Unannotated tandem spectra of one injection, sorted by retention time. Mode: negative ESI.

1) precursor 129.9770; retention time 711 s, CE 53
mz, RelativeIntensity
61.9883, 100
88.0411, 14
91.9930, 7

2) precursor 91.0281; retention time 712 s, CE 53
mz, RelativeIntensity
75.6765, 100

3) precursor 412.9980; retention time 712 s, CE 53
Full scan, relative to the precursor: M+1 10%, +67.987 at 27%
mz, RelativeIntensity
62.3296, 12
67.1446, 14
72.2781, 12
78.9594, 100
80.2614, 13
83.4844, 13
118.7530, 15
272.6705, 16
375.8509, 15

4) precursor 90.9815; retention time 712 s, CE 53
mz, RelativeIntensity
50.5992, 94
55.2774, 98
58.4277, 97
69.6886, 100

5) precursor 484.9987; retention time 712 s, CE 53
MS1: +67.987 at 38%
mz, RelativeIntensity
85.0480, 26
91.9876, 36
91.9928, 100
135.0430, 27
145.0634, 38
180.0532, 33
280.2219, 29
294.9031, 30

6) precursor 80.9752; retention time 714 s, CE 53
mz, RelativeIntensity
54.4618, 100
56.0851, 91
77.3699, 90

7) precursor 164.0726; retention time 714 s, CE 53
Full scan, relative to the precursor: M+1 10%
mz, RelativeIntensity
56.0620, 47
91.9900, 79
125.0976, 52
147.0466, 100
164.0724, 77

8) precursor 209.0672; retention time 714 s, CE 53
mz, RelativeIntensity
51.2077, 41
51.2535, 48
56.8805, 49
61.2219, 52
75.4162, 52
91.9921, 100
147.4342, 57
148.1150, 55

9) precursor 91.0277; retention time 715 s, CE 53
mz, RelativeIntensity
51.7182, 87
56.7162, 82
78.3094, 82
81.9037, 100

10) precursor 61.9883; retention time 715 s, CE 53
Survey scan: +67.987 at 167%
mz, RelativeIntensity
61.9884, 100

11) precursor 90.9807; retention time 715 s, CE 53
mz, RelativeIntensity
54.8191, 81
59.5685, 81
70.5643, 84
80.4581, 100

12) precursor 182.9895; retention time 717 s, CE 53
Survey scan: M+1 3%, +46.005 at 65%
mz, RelativeIntensity
68.9959, 100
112.9872, 24

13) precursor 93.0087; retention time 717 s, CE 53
mz, RelativeIntensity
50.7826, 70
62.9779, 69
75.9188, 70
93.0103, 100

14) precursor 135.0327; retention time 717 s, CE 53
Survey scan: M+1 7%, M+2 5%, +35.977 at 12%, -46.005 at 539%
mz, RelativeIntensity
65.0146, 36
66.0101, 21
89.0255, 12
92.0263, 100
107.1257, 7
135.0328, 71

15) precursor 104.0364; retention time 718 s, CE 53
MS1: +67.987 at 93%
mz, RelativeIntensity
51.8998, 13
72.0093, 52
74.0249, 100
91.9924, 20
104.0364, 47

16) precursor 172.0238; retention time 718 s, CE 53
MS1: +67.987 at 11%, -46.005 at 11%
mz, RelativeIntensity
61.9802, 17
74.0251, 68
84.0538, 19
94.0364, 24
104.0363, 100

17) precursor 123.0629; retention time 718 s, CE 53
mz, RelativeIntensity
56.9455, 63
64.9467, 60
75.0130, 60
77.0290, 100

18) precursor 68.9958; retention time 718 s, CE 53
mz, RelativeIntensity
53.3893, 77
61.1376, 100

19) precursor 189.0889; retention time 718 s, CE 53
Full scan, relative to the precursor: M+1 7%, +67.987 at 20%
mz, RelativeIntensity
61.9883, 100
90.0507, 13
91.9912, 32
97.0421, 17
101.0736, 15
145.0627, 29

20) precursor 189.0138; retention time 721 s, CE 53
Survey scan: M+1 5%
mz, RelativeIntensity
61.9884, 100
74.0247, 5
97.0420, 5
101.0733, 3
124.1682, 2
127.0527, 3
145.0635, 8

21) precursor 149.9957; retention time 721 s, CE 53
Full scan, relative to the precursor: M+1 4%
mz, RelativeIntensity
58.7545, 70
63.3728, 65
64.5250, 56
70.4801, 58
70.6507, 63
71.1801, 77
91.9908, 100
138.2242, 72

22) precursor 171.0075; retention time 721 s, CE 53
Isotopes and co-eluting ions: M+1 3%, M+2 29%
mz, RelativeIntensity
78.9595, 100
171.0075, 2

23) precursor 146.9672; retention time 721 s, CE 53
mz, RelativeIntensity
61.9884, 100
71.4969, 4
89.1436, 5
91.9890, 6
113.2303, 5
136.7709, 5
136.7839, 5

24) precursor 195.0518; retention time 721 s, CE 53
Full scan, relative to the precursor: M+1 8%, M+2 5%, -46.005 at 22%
mz, RelativeIntensity
50.2741, 36
53.6090, 37
62.0965, 51
75.0090, 100
88.2971, 45
91.9917, 87
130.0741, 45

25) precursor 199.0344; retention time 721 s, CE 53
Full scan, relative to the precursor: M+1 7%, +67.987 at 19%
mz, RelativeIntensity
52.1383, 33
52.5680, 33
60.8691, 38
78.3197, 37
84.7104, 39
87.8684, 36
91.9923, 100
97.6075, 41
113.0373, 63
184.7559, 41

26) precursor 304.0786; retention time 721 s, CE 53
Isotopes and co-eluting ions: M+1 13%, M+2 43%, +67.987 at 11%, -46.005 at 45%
mz, RelativeIntensity
56.4531, 36
60.5087, 38
60.5379, 38
69.5935, 42
77.0816, 45
90.5364, 41
91.9927, 100
95.2535, 46
115.9764, 46

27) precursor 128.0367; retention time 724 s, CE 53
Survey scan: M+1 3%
mz, RelativeIntensity
70.4178, 8
77.7640, 7
85.8949, 6
91.9896, 8
96.5915, 7
128.0368, 100

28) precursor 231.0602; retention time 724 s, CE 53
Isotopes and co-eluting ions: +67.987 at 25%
mz, RelativeIntensity
68.9959, 100
72.0095, 50
78.0174, 38
104.0365, 42
109.9323, 39
143.1385, 44

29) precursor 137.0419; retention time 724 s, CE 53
mz, RelativeIntensity
91.9900, 31
92.0483, 100
100.8892, 22
105.9873, 19
119.0187, 27
137.0424, 51

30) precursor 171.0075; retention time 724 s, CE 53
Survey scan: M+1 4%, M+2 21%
mz, RelativeIntensity
71.0143, 38
78.9598, 54
91.9893, 80
142.9997, 45
154.9487, 100

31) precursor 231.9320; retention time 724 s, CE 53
mz, RelativeIntensity
61.0270, 23
61.2578, 25
63.3195, 26
63.3749, 27
83.2491, 27
90.3407, 29
99.9268, 100
127.4998, 32
181.9881, 34

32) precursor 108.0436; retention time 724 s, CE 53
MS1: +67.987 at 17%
mz, RelativeIntensity
60.9329, 12
61.9882, 22
63.9624, 100
75.0132, 17
77.0289, 38
86.0135, 12

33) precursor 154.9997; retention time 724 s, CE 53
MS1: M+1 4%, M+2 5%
mz, RelativeIntensity
55.0188, 100
56.9795, 44
74.8947, 54
91.9931, 51

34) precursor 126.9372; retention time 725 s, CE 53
mz, RelativeIntensity
70.9578, 34
82.9465, 100
100.8552, 39

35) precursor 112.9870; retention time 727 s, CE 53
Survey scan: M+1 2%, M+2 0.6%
mz, RelativeIntensity
68.9958, 100
112.9871, 4

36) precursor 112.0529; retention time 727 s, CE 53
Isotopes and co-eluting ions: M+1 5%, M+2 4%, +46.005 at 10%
mz, RelativeIntensity
53.9223, 2
91.9921, 5
101.9094, 3
112.0531, 100

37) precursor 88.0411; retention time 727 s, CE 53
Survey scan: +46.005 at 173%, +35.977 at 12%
mz, RelativeIntensity
57.3435, 27
65.3343, 27
74.3734, 24
88.0411, 100

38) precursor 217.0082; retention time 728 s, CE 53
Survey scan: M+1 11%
mz, RelativeIntensity
54.0251, 32
61.9885, 58
62.9963, 30
78.9597, 100
88.0415, 44
132.0319, 44

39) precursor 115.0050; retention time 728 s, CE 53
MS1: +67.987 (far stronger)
mz, RelativeIntensity
51.0232, 85
55.3791, 85
56.6593, 97
69.9355, 86
77.7855, 99
82.0344, 100

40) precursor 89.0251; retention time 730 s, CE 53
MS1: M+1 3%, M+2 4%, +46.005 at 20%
mz, RelativeIntensity
59.5868, 1
71.0140, 3
71.3984, 1
75.7139, 1
77.8466, 1
89.0251, 100

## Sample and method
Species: Mus musculus
Acquired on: Thermo Q Exactive Orbitrap
Treatment: vehicle (saline)
Material: duodenum intestinal content
Time: 4 h after injection
Sample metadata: treatment group: Vehicle; sample source: Intestinal content
Project: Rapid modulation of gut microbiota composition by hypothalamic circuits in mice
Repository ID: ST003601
